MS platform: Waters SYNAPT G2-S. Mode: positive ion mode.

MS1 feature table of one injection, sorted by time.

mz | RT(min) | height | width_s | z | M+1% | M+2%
137.958 | 4.37 | 3.4e2 | 4 | - | - | -
312.325 | 4.37 | 2.7e2 | 4 | - | - | -
190.931 | 4.37 | 2.1e2 | 7 | - | - | -
302.078 | 4.37 | 1.5e2 | 11 | - | - | -
116.021 | 4.37 | 1.0e2 | 7 | - | - | -
214.914 | 4.38 | 3.3e2 | 10 | - | - | -
156.957 | 4.38 | 1.6e2 | 7 | - | - | -
163.035 | 4.38 | 1.6e2 | 8 | - | - | -
109.963 | 4.38 | 1.5e2 | 14 | - | - | -
199.178 | 4.38 | 1.4e2 | 12 | - | - | -
368.276 | 4.38 | 7.1e1 | 9 | - | - | -
384.267 | 4.42 | 1.5e2 | 7 | - | - | -
177.121 | 4.42 | 1.5e2 | 10 | - | - | -
92.959 | 4.42 | 1.4e2 | 15 | - | - | -
161.092 | 4.42 | 1.3e2 | 8 | - | - | -
170.092 | 4.42 | 1.2e2 | 8 | - | - | -
112.949 | 4.42 | 1.0e2 | 5 | - | - | -
208.941 | 4.42 | 9.2e1 | 7 | - | - | -
200.140 | 4.43 | 2.4e2 | 4 | - | - | -
199.145 | 4.43 | 2.4e2 | 6 | - | - | -
219.053 | 4.43 | 1.9e2 | 11 | - | - | -
101.957 | 4.43 | 1.3e2 | 6 | - | - | -
197.126 | 4.44 | 2.4e2 | 4 | - | - | -
152.974 | 4.44 | 1.4e2 | 9 | - | - | -
236.937 | 4.44 | 1.3e2 | 13 | - | - | -
182.957 | 4.45 | 2.6e2 | 9 | - | - | -
284.295 | 4.45 | 1.8e2 | 15 | - | - | -
111.085 | 4.45 | 1.1e2 | 6 | - | - | -
172.971 | 4.45 | 1.1e2 | 10 | - | - | -
125.957 | 4.45 | 8.2e1 | 7 | - | - | -
192.155 | 4.46 | 3.8e2 | 11 | - | - | -
167.911 | 4.46 | 1.7e2 | 3 | - | - | -
222.956 | 4.46 | 1.4e2 | 5 | - | - | -
195.908 | 4.47 | 3.1e2 | 6 | - | - | -
200.144 | 4.47 | 2.8e2 | 3 | - | - | -
192.142 | 4.47 | 1.8e2 | 4 | - | - | -
154.968 | 4.47 | 1.0e2 | 6 | - | - | -
201.883 | 4.48 | 1.2e2 | 3 | - | - | -
229.141 | 4.48 | 7.6e1 | 3 | - | - | -
230.886 | 4.48 | 2.9e2 | 4 | - | - | -
115.959 | 4.48 | 1.6e2 | 9 | - | - | -
312.325 | 4.49 | 1.6e2 | 5 | - | - | -
97.953 | 4.49 | 1.3e2 | 5 | - | - | -
200.141 | 4.50 | 3.7e2 | 3 | - | - | -
170.924 | 4.50 | 1.1e2 | 5 | - | - | -
176.979 | 4.51 | 1.6e2 | 14 | - | - | -
118.080 | 4.51 | 1.6e2 | 13 | - | - | -
110.002 | 4.51 | 6.8e1 | 4 | - | - | -
149.017 | 4.52 | 3.0e2 | 3 | - | - | -
161.007 | 4.52 | 2.6e2 | 4 | - | - | -
130.960 | 4.52 | 2.1e2 | 5 | - | - | -
181.102 | 4.52 | 1.7e2 | 15 | - | - | -
142.961 | 4.52 | 1.7e2 | 8 | - | - | -
145.030 | 4.52 | 1.6e2 | 5 | - | - | -
220.929 | 4.52 | 1.1e2 | 4 | - | - | -
170.973 | 4.53 | 3.8e2 | 6 | - | - | -
183.108 | 4.53 | 3.4e2 | 6 | - | - | -
126.965 | 4.53 | 2.9e2 | 6 | - | - | -
136.916 | 4.53 | 2.4e2 | 5 | - | - | -
284.234 | 4.53 | 1.4e2 | 8 | - | - | -
179.058 | 4.53 | 1.3e2 | 4 | - | - | -
93.968 | 4.53 | 1.0e2 | 6 | - | - | -
281.099 | 4.54 | 8.3e1 | 7 | - | - | -
184.988 | 4.55 | 2.2e2 | 23 | - | - | -
177.944 | 4.55 | 1.5e2 | 22 | - | - | -
214.913 | 4.56 | 4.7e2 | 14 | - | - | -
120.005 | 4.56 | 1.9e2 | 12 | - | - | -
218.924 | 4.56 | 1.5e2 | 7 | - | - | -
178.118 | 4.56 | 1.3e2 | 4 | - | - | -
140.961 | 4.56 | 3.2e2 | 2 | - | - | -
192.938 | 4.56 | 2.0e2 | 2 | - | - | -
126.981 | 4.56 | 1.8e2 | 5 | - | - | -
170.111 | 4.56 | 1.5e2 | 4 | - | - | -
284.293 | 4.57 | 2.1e2 | 5 | - | - | -
179.061 | 4.57 | 1.9e2 | 10 | - | - | -
268.909 | 4.58 | 3.1e2 | 11 | - | - | -
193.927 | 4.58 | 2.1e2 | 7 | - | - | -
114.958 | 4.58 | 1.8e2 | 5 | - | - | -
233.096 | 4.58 | 1.6e2 | 9 | - | - | -
284.238 | 4.58 | 1.5e2 | 17 | - | - | -
131.074 | 4.58 | 1.0e2 | 6 | - | - | -
199.145 | 4.59 | 1.4e2 | 5 | - | - | -
197.123 | 4.59 | 1.3e2 | 11 | - | - | -
163.034 | 4.60 | 1.2e2 | 6 | - | - | -
157.996 | 4.60 | 1.1e2 | 6 | - | - | -
150.910 | 4.60 | 1.0e2 | 5 | - | - | -
232.943 | 4.60 | 8.9e1 | 6 | - | - | -
279.864 | 4.63 | 1.3e2 | 8 | - | - | -
159.111 | 4.63 | 1.2e2 | 6 | - | - | -
199.175 | 4.63 | 1.2e2 | 11 | - | - | -
179.986 | 4.63 | 1.1e2 | 11 | - | - | -
414.278 | 4.63 | 9.5e1 | 4 | - | - | -
192.943 | 4.64 | 2.6e2 | 6 | - | - | -
114.963 | 4.64 | 2.3e2 | 7 | - | - | -
135.073 | 4.64 | 1.3e2 | 6 | - | - | -
312.330 | 4.66 | 2.1e2 | 6 | - | - | -
116.971 | 4.66 | 1.5e2 | 4 | - | - | -
207.982 | 4.66 | 1.1e2 | 10 | - | - | -
230.888 | 4.67 | 3.5e2 | 10 | - | - | -
134.937 | 4.68 | 1.9e2 | 8 | - | - | -
429.253 | 4.68 | 1.8e2 | 7 | - | - | -
166.953 | 4.68 | 1.7e2 | 11 | - | - | -
383.263 | 4.68 | 1.5e2 | 5 | - | - | -
284.295 | 4.69 | 4.6e2 | 2 | - | - | -
161.090 | 4.69 | 2.1e2 | 9 | - | - | -
201.146 | 4.69 | 6.8e1 | 5 | - | - | -
173.925 | 4.69 | 5.8e1 | 4 | - | - | -
209.925 | 4.69 | 2.2e2 | 10 | - | - | -
77.031 | 4.69 | 2.0e2 | 3 | - | - | -
192.142 | 4.69 | 1.7e2 | 10 | - | - | -
172.970 | 4.69 | 1.7e2 | 3 | - | - | -
172.128 | 4.70 | 2.1e2 | 14 | - | - | -
151.917 | 4.70 | 2.0e2 | 25 | - | - | -
413.270 | 4.70 | 1.6e2 | 4 | - | - | -
181.104 | 4.70 | 1.6e2 | 12 | - | - | -
98.964 | 4.70 | 1.3e2 | 22 | - | - | -
219.894 | 4.70 | 1.2e2 | 13 | - | - | -
101.957 | 4.70 | 8.1e1 | 10 | - | - | -
190.928 | 4.71 | 2.5e2 | 9 | - | - | -
156.956 | 4.71 | 2.2e2 | 5 | - | - | -
144.074 | 4.71 | 1.5e2 | 7 | - | - | -
229.137 | 4.72 | 2.3e2 | 10 | - | - | -
233.072 | 4.72 | 1.4e2 | 6 | - | - | -
130.002 | 4.72 | 1.6e2 | 3 | - | - | -
184.991 | 4.72 | 1.5e2 | 4 | - | - | -
250.953 | 4.72 | 1.4e2 | 3 | - | - | -
201.882 | 4.72 | 1.1e2 | 8 | - | - | -
272.875 | 4.72 | 8.9e1 | 6 | - | - | -
218.926 | 4.72 | 8.8e1 | 8 | - | - | -
174.079 | 4.72 | 7.7e1 | 7 | - | - | -
156.037 | 4.73 | 4.4e2 | 25 | - | - | -
142.960 | 4.73 | 2.8e2 | 6 | - | - | -
177.121 | 4.73 | 1.6e2 | 3 | - | - | -
209.975 | 4.73 | 8.9e1 | 5 | - | - | -
115.000 | 4.73 | 7.9e1 | 8 | - | - | -
218.103 | 4.74 | 2.1e2 | 7 | - | - | -
280.872 | 4.74 | 1.6e2 | 2 | - | - | -
174.122 | 4.74 | 1.5e2 | 6 | - | - | -
128.979 | 4.74 | 1.4e2 | 4 | - | - | -
109.962 | 4.74 | 1.4e2 | 6 | - | - | -
281.097 | 4.74 | 1.2e2 | 4 | - | - | -
100.926 | 4.74 | 9.8e1 | 4 | - | - | -
157.077 | 4.75 | 4.3e2 | 4 | - | - | -
122.053 | 4.75 | 1.6e2 | 4 | - | - | -
89.933 | 4.75 | 1.4e2 | 12 | - | - | -
126.965 | 4.76 | 4.1e2 | 2 | - | - | -
161.007 | 4.76 | 2.9e2 | 4 | - | - | -
95.966 | 4.76 | 1.9e2 | 12 | - | - | -
241.882 | 4.76 | 1.7e2 | 6 | - | - | -
208.937 | 4.76 | 1.3e2 | 4 | - | - | -
284.295 | 4.77 | 2.2e2 | 3 | - | - | -
142.957 | 4.77 | 1.8e2 | 5 | - | - | -
138.959 | 4.77 | 1.8e2 | 3 | - | - | -
233.076 | 4.77 | 1.2e2 | 6 | - | - | -
247.890 | 4.77 | 1.1e2 | 8 | - | - | -
162.932 | 4.78 | 8.3e1 | 5 | - | - | -
301.076 | 4.80 | 3.5e2 | 6 | - | - | -
100.950 | 4.80 | 2.6e2 | 8 | - | - | -
92.959 | 4.80 | 1.2e2 | 6 | - | - | -
170.091 | 4.80 | 1.2e2 | 6 | - | - | -
138.954 | 4.80 | 1.1e2 | 6 | - | - | -
170.974 | 4.80 | 3.0e2 | 6 | - | - | -
130.059 | 4.80 | 2.7e2 | 7 | - | - | -
181.930 | 4.80 | 2.2e2 | 5 | - | - | -
184.988 | 4.80 | 1.9e2 | 11 | - | - | -
429.248 | 4.80 | 1.9e2 | 13 | - | - | -
112.964 | 4.80 | 1.6e2 | 8 | - | - | -
103.948 | 4.80 | 8.0e1 | 4 | - | - | -
182.957 | 4.84 | 4.4e2 | 5 | - | - | -
383.263 | 4.84 | 2.8e2 | 6 | - | - | -
135.075 | 4.84 | 2.6e2 | 6 | - | - | -
139.957 | 4.84 | 2.2e2 | 5 | - | - | -
184.880 | 4.84 | 1.9e2 | 5 | - | - | -
195.117 | 4.84 | 1.8e2 | 9 | - | - | -
111.085 | 4.84 | 1.6e2 | 7 | - | - | -
236.936 | 4.84 | 1.5e2 | 8 | - | - | -
229.142 | 4.84 | 1.2e2 | 7 | - | - | -
98.979 | 4.84 | 1.2e2 | 5 | - | - | -
284.296 | 4.85 | 2.4e2 | 10 | - | - | -
114.961 | 4.86 | 2.3e2 | 6 | - | - | -
133.058 | 4.86 | 9.5e1 | 4 | - | - | -
195.907 | 4.86 | 4.2e2 | 4 | - | - | -
134.936 | 4.86 | 1.8e2 | 15 | - | - | -
209.977 | 4.86 | 1.7e2 | 9 | - | - | -
140.955 | 4.86 | 1.4e2 | 11 | - | - | -
270.913 | 4.86 | 8.0e1 | 9 | - | - | -
130.960 | 4.87 | 2.9e2 | 16 | - | - | -
284.238 | 4.87 | 1.9e2 | 7 | - | - | -
207.980 | 4.87 | 1.6e2 | 6 | - | - | -
138.983 | 4.87 | 1.4e2 | 5 | - | - | -
124.949 | 4.87 | 1.4e2 | 8 | - | - | -
293.107 | 4.87 | 1.3e2 | 5 | - | - | -
189.037 | 4.87 | 1.1e2 | 5 | - | - | -
78.977 | 4.87 | 7.7e1 | 9 | - | - | -
135.036 | 4.87 | 7.7e1 | 4 | - | - | -
191.937 | 4.88 | 3.0e2 | 9 | - | - | -
142.957 | 4.88 | 2.6e2 | 3 | - | - | -
145.030 | 4.88 | 2.1e2 | 4 | - | - | -
177.943 | 4.88 | 1.3e2 | 7 | - | - | -
126.981 | 4.88 | 1.3e2 | 24 | - | - | -
177.123 | 4.89 | 3.3e2 | 4 | - | - | -
204.112 | 4.89 | 2.0e2 | 8 | - | - | -
192.937 | 4.89 | 1.7e2 | 9 | - | - | -
272.878 | 4.89 | 1.5e2 | 8 | - | - | -
170.972 | 4.90 | 3.6e2 | 6 | - | - | -
116.969 | 4.90 | 3.4e2 | 4 | - | - | -
140.063 | 4.90 | 2.0e2 | 12 | - | - | -
218.105 | 4.91 | 3.4e2 | 10 | - | - | -
199.176 | 4.91 | 2.1e2 | 5 | - | - | -
312.328 | 4.91 | 2.1e2 | 9 | - | - | -
120.004 | 4.91 | 1.6e2 | 4 | - | - | -
214.914 | 4.92 | 3.8e2 | 5 | - | - | -
268.910 | 4.92 | 3.1e2 | 8 | - | - | -
114.965 | 4.92 | 2.0e2 | 17 | - | - | -
246.860 | 4.92 | 1.6e2 | 10 | - | - | -
207.983 | 4.92 | 1.3e2 | 4 | - | - | -
143.953 | 4.93 | 2.0e2 | 3 | - | - | -
199.145 | 4.93 | 1.9e2 | 10 | - | - | -
261.127 | 4.93 | 1.9e2 | 2 | - | - | -
133.080 | 4.93 | 8.9e1 | 2 | - | - | -
200.140 | 4.95 | 4.6e2 | 7 | - | - | -
136.916 | 4.95 | 2.5e2 | 8 | - | - | -
174.143 | 4.95 | 2.1e2 | 7 | - | - | -
98.090 | 4.95 | 1.6e2 | 3 | - | - | -
272.878 | 4.95 | 1.3e2 | 14 | - | - | -
201.885 | 4.95 | 1.0e2 | 7 | - | - | -
140.063 | 4.97 | 1.8e2 | 9 | - | - | -
413.273 | 4.97 | 1.7e2 | 17 | - | - | -
281.097 | 4.97 | 1.3e2 | 8 | - | - | -
103.949 | 4.97 | 1.1e2 | 13 | - | - | -
241.880 | 4.97 | 1.0e2 | 8 | - | - | -
138.966 | 4.98 | 2.6e2 | 8 | - | - | -
195.118 | 4.98 | 2.5e2 | 7 | - | - | -
118.080 | 4.98 | 2.2e2 | 9 | - | - | -
181.104 | 4.98 | 1.8e2 | 9 | - | - | -
279.865 | 4.98 | 1.7e2 | 6 | - | - | -
115.001 | 4.98 | 1.2e2 | 7 | - | - | -
166.955 | 4.98 | 1.1e2 | 4 | - | - | -
192.941 | 4.99 | 2.3e2 | 7 | - | - | -
94.959 | 4.99 | 2.2e2 | 8 | - | - | -
261.130 | 4.99 | 1.9e2 | 8 | - | - | -
98.963 | 4.99 | 1.5e2 | 19 | - | - | -
222.956 | 4.99 | 1.4e2 | 8 | - | - | -
280.874 | 4.99 | 1.1e2 | 10 | - | - | -
214.916 | 5.00 | 3.8e2 | 10 | - | - | -
171.144 | 5.00 | 3.8e2 | 13 | - | - | -
233.077 | 5.00 | 2.9e2 | 9 | - | - | -
140.959 | 5.00 | 2.3e2 | 9 | - | - | -
157.997 | 5.00 | 2.1e2 | 5 | - | - | -
214.137 | 5.00 | 1.8e2 | 9 | - | - | -
229.136 | 5.00 | 1.7e2 | 9 | - | - | -
89.933 | 5.00 | 1.7e2 | 7 | - | - | -
154.977 | 5.00 | 1.2e2 | 6 | - | - | -
149.948 | 5.00 | 7.1e1 | 7 | - | - | -
133.920 | 5.01 | 1.7e2 | 6 | - | - | -
231.080 | 5.01 | 1.2e2 | 6 | - | - | -
284.299 | 5.05 | 1.5e2 | 5 | - | - | -
122.054 | 5.05 | 1.4e2 | 5 | - | - | -
125.980 | 5.06 | 2.6e2 | 8 | - | - | -
133.081 | 5.06 | 1.5e2 | 5 | - | - | -
247.890 | 5.07 | 2.0e2 | 5 | - | - | -
233.072 | 5.07 | 1.6e2 | 7 | - | - | -
92.959 | 5.07 | 1.3e2 | 5 | - | - | -
120.004 | 5.07 | 1.1e2 | 6 | - | - | -
119.081 | 5.07 | 7.1e1 | 6 | - | - | -
156.957 | 5.07 | 1.1e2 | 12 | - | - | -
170.089 | 5.08 | 1.3e2 | 4 | - | - | -
190.942 | 5.08 | 8.8e1 | 8 | - | - | -
125.101 | 5.09 | 1.6e2 | 17 | - | - | -
138.959 | 5.09 | 1.2e2 | 4 | - | - | -
181.928 | 5.10 | 3.1e2 | 5 | - | - | -
140.995 | 5.10 | 2.4e2 | 2 | - | - | -
192.936 | 5.10 | 1.9e2 | 7 | - | - | -
140.962 | 5.10 | 1.1e2 | 7 | - | - | -
167.913 | 5.10 | 8.7e1 | 8 | - | - | -
197.124 | 5.11 | 2.2e2 | 5 | - | - | -
284.236 | 5.11 | 2.1e2 | 10 | - | - | -
279.861 | 5.11 | 1.3e2 | 5 | - | - | -
176.978 | 5.11 | 8.8e1 | 5 | - | - | -
192.155 | 5.12 | 3.9e2 | 15 | - | - | -
195.118 | 5.12 | 2.3e2 | 11 | - | - | -
177.123 | 5.13 | 2.0e2 | 4 | - | - | -
301.071 | 5.13 | 1.7e2 | 6 | - | - | -
218.923 | 5.13 | 7.4e1 | 3 | - | - | -
195.998 | 5.14 | 1.2e2 | 3 | - | - | -
155.112 | 5.14 | 9.4e1 | 5 | - | - | -
144.075 | 5.15 | 2.2e2 | 9 | - | - | -
174.144 | 5.15 | 1.9e2 | 2 | - | - | -
172.128 | 5.15 | 1.8e2 | 9 | - | - | -
115.974 | 5.15 | 1.6e2 | 3 | - | - | -
140.087 | 5.15 | 1.0e2 | 5 | - | - | -
157.998 | 5.15 | 9.7e1 | 8 | - | - | -
261.128 | 5.15 | 9.2e1 | 4 | - | - | -
194.113 | 5.15 | 4.2e2 | 6 | - | - | -
127.973 | 5.15 | 3.0e2 | 4 | - | - | -
131.924 | 5.15 | 2.3e2 | 6 | - | - | -
413.273 | 5.15 | 2.0e2 | 6 | - | - | -
207.984 | 5.15 | 1.4e2 | 4 | - | - | -
130.001 | 5.15 | 1.2e2 | 3 | - | - | -
192.947 | 5.16 | 2.2e2 | 4 | - | - | -
124.950 | 5.16 | 1.7e2 | 13 | - | - | -
178.118 | 5.16 | 1.5e2 | 3 | - | - | -
192.145 | 5.16 | 1.0e2 | 11 | - | - | -
111.962 | 5.17 | 3.6e2 | 3 | - | - | -
233.078 | 5.17 | 2.7e2 | 4 | - | - | -
166.953 | 5.17 | 2.6e2 | 13 | - | - | -
163.034 | 5.17 | 1.5e2 | 6 | - | - | -
100.925 | 5.17 | 1.5e2 | 3 | - | - | -
144.985 | 5.17 | 1.3e2 | 7 | - | - | -
112.964 | 5.17 | 1.1e2 | 5 | - | - | -
222.956 | 5.18 | 1.8e2 | 3 | - | - | -
158.082 | 5.18 | 1.8e2 | 15 | - | - | -
86.011 | 5.18 | 1.8e2 | 4 | - | - | -
111.086 | 5.18 | 1.7e2 | 7 | - | - | -
309.184 | 5.18 | 1.1e2 | 9 | - | - | -
114.963 | 5.19 | 2.1e2 | 4 | - | - | -
142.961 | 5.19 | 1.8e2 | 7 | - | - | -
140.954 | 5.19 | 1.0e2 | 4 | - | - | -
268.909 | 5.20 | 2.6e2 | 17 | - | - | -
92.960 | 5.20 | 1.4e2 | 3 | - | - | -
204.112 | 5.20 | 1.2e2 | 6 | - | - | -
105.948 | 5.20 | 6.8e1 | 6 | - | - | -
218.105 | 5.21 | 2.9e2 | 5 | - | - | -
382.281 | 5.21 | 1.1e2 | 5 | - | - | -
241.102 | 5.21 | 1.0e2 | 6 | - | - | -
182.128 | 5.22 | 1.4e2 | 8 | - | - | -
200.140 | 5.23 | 3.0e2 | 9 | - | - | -
111.961 | 5.23 | 1.9e2 | 5 | - | - | -
122.053 | 5.23 | 1.8e2 | 7 | - | - | -
296.905 | 5.23 | 7.8e1 | 6 | - | - | -
312.329 | 5.26 | 2.6e2 | 5 | - | - | -
230.887 | 5.27 | 3.4e2 | 5 | - | - | -
149.018 | 5.27 | 2.3e2 | 12 | - | - | -
209.924 | 5.27 | 2.1e2 | 9 | - | - | -
177.122 | 5.28 | 1.7e2 | 9 | - | - | -
96.964 | 5.28 | 8.8e1 | 6 | - | - | -
88.974 | 5.28 | 7.2e1 | 5 | - | - | -
104.002 | 5.29 | 4.8e2 | 25 | - | - | -
383.265 | 5.29 | 1.7e2 | 6 | - | - | -
134.936 | 5.29 | 1.9e2 | 8 | - | - | -
201.884 | 5.29 | 1.7e2 | 14 | - | - | -
115.959 | 5.29 | 1.4e2 | 6 | - | - | -
187.121 | 5.29 | 1.2e2 | 12 | - | - | -
126.979 | 5.29 | 1.2e2 | 8 | - | - | -
187.086 | 5.29 | 1.1e2 | 7 | - | - | -
179.103 | 5.29 | 7.1e1 | 4 | - | - | -
183.108 | 5.30 | 4.0e2 | 11 | - | - | -
229.138 | 5.30 | 2.0e2 | 3 | - | - | -
209.978 | 5.30 | 1.4e2 | 8 | - | - | -
136.070 | 5.30 | 1.3e2 | 8 | - | - | -
279.864 | 5.30 | 1.1e2 | 7 | - | - | -
194.113 | 5.31 | 4.1e2 | 8 | - | - | -
177.943 | 5.31 | 2.1e2 | 14 | - | - | -
173.042 | 5.32 | 3.4e2 | 5 | - | - | -
413.276 | 5.32 | 2.6e2 | 5 | - | - | -
195.116 | 5.32 | 1.2e2 | 4 | - | - | -
135.075 | 5.32 | 1.2e2 | 5 | - | - | -
90.970 | 5.32 | 9.6e1 | 6 | - | - | -
170.924 | 5.32 | 7.8e1 | 6 | - | - | -
190.930 | 5.33 | 2.9e2 | 7 | - | - | -
152.973 | 5.33 | 1.5e2 | 2 | - | - | -
140.956 | 5.33 | 1.4e2 | 5 | - | - | -
281.102 | 5.33 | 1.4e2 | 11 | - | - | -
141.929 | 5.33 | 9.9e1 | 4 | - | - | -
187.090 | 5.34 | 2.5e2 | 17 | - | - | -
208.940 | 5.34 | 2.2e2 | 7 | - | - | -
138.967 | 5.34 | 1.7e2 | 5 | - | - | -
192.936 | 5.34 | 1.7e2 | 5 | - | - | -
191.937 | 5.35 | 3.9e2 | 7 | - | - | -
114.965 | 5.35 | 1.8e2 | 4 | - | - | -
184.881 | 5.35 | 1.7e2 | 2 | - | - | -
138.959 | 5.35 | 1.2e2 | 11 | - | - | -
95.966 | 5.36 | 1.9e2 | 6 | - | - | -
220.931 | 5.36 | 1.9e2 | 6 | - | - | -
284.295 | 5.36 | 1.6e2 | 8 | - | - | -
207.981 | 5.36 | 1.3e2 | 3 | - | - | -
86.946 | 5.36 | 7.2e1 | 4 | - | - | -
109.962 | 5.36 | 5.9e1 | 3 | - | - | -
190.927 | 5.37 | 2.7e2 | 4 | - | - | -
142.959 | 5.37 | 2.4e2 | 7 | - | - | -
136.105 | 5.37 | 2.1e2 | 7 | - | - | -
136.925 | 5.37 | 1.9e2 | 3 | - | - | -
161.007 | 5.37 | 3.8e2 | 4 | - | - | -
138.980 | 5.37 | 1.4e2 | 5 | - | - | -
140.960 | 5.37 | 1.2e2 | 3 | - | - | -
214.916 | 5.38 | 3.5e2 | 5 | - | - | -
99.963 | 5.38 | 2.3e2 | 4 | - | - | -
154.976 | 5.38 | 1.5e2 | 3 | - | - | -
130.001 | 5.38 | 1.1e2 | 10 | - | - | -
222.123 | 5.38 | 7.5e1 | 5 | - | - | -
231.907 | 5.38 | 5.0e1 | 4 | - | - | -
233.074 | 5.39 | 1.7e2 | 8 | - | - | -
100.925 | 5.39 | 1.3e2 | 5 | - | - | -
166.952 | 5.39 | 1.1e2 | 3 | - | - | -
144.977 | 5.39 | 8.5e1 | 4 | - | - | -
151.918 | 5.40 | 2.4e2 | 8 | - | - | -
229.138 | 5.40 | 2.4e2 | 4 | - | - | -
184.989 | 5.40 | 2.0e2 | 13 | - | - | -
158.092 | 5.40 | 1.7e2 | 4 | - | - | -
138.985 | 5.40 | 1.3e2 | 8 | - | - | -
